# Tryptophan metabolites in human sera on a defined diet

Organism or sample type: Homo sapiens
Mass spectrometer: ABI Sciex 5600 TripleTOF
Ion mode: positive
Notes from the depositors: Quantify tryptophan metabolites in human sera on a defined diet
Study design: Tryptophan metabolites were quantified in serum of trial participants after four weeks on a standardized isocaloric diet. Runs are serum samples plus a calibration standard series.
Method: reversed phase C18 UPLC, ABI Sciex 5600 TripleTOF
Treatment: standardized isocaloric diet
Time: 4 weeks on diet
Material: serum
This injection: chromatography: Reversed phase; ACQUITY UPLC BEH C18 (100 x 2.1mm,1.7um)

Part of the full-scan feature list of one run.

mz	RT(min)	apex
118.948	6.21	9.1e1
199.114	6.21	8.6e1
125.107	6.25	4.2e2
55.937	6.25	2.6e2
123.066	6.25	1.7e2
56.968	6.25	1.6e2
94.974	6.25	1.6e2
214.166	6.25	1.5e2
143.120	6.25	1.5e2
107.094	6.25	1.2e2
97.108	6.25	1.1e2
75.048	6.25	3.8e1
199.120	6.29	7.2e2
391.331	6.29	5.9e2
218.046	6.29	5.6e2
300.177	6.29	5.1e2
353.360	6.29	5.1e2
114.101	6.29	4.6e2
208.966	6.29	4.5e2
313.181	6.29	4.1e2
220.135	6.29	4.0e2
219.197	6.29	4.0e2
371.144	6.29	3.9e2
114.981	6.29	3.6e2
72.942	6.29	3.6e2
171.118	6.29	3.4e2
100.965	6.29	3.3e2
99.976	6.29	3.1e2
69.999	6.29	2.7e2
145.969	6.29	2.6e2
355.272	6.29	2.5e2
241.278	6.29	2.5e2
166.103	6.29	2.4e2
170.112	6.29	2.1e2
112.088	6.29	2.0e2
90.514	6.29	1.8e2
167.088	6.29	1.7e2
126.982	6.29	1.7e2
94.071	6.29	1.6e2
171.015	6.29	1.4e2
113.118	6.29	1.3e2
129.065	6.29	1.2e2
207.123	6.29	1.2e2
87.951	6.29	1.1e2
85.001	6.29	9.9e1
98.068	6.29	8.0e1
219.084	6.29	8.0e1
132.114	6.33	6.0e1
153.038	6.40	4.9e2
175.052	6.40	3.7e2
188.090	6.40	2.9e2
283.149	6.40	2.4e2
226.041	6.40	2.1e2
151.126	6.44	3.9e2
179.124	6.44	3.3e2
327.119	6.44	1.7e2
281.226	6.44	1.3e2
161.112	6.44	1.2e2
277.137	6.44	9.0e1
221.177	6.44	8.8e1
355.113	6.44	8.2e1
138.067	6.44	6.3e1
184.903	6.44	5.5e1
95.056	6.44	4.2e1
155.084	6.48	7.7e1
203.168	6.48	6.0e1
171.165	6.48	6.0e1
135.129	6.52	1.5e2
269.167	6.52	9.6e1
236.192	6.56	5.0e2
183.120	6.56	4.1e2
153.106	6.56	3.7e2
371.144	6.56	2.3e2
383.340	6.56	2.1e2
249.215	6.56	2.1e2
251.153	6.56	2.0e2
413.317	6.56	2.0e2
144.115	6.56	1.6e2
170.135	6.56	1.5e2
131.979	6.56	1.4e2
392.337	6.56	1.4e2
132.078	6.56	1.2e2
138.001	6.56	1.1e2
104.079	6.56	1.1e2
108.053	6.56	1.0e2
154.104	6.56	1.0e2
229.167	6.56	9.8e1
141.082	6.56	9.2e1
152.084	6.56	8.8e1
191.125	6.56	8.5e1
115.949	6.56	8.4e1
131.130	6.56	8.2e1
224.094	6.56	7.7e1
157.099	6.56	7.3e1
101.950	6.56	7.2e1
105.078	6.56	5.3e1
249.137	6.59	1.7e2
139.088	6.59	1.7e2
317.193	6.59	1.3e2
220.203	6.59	1.0e2
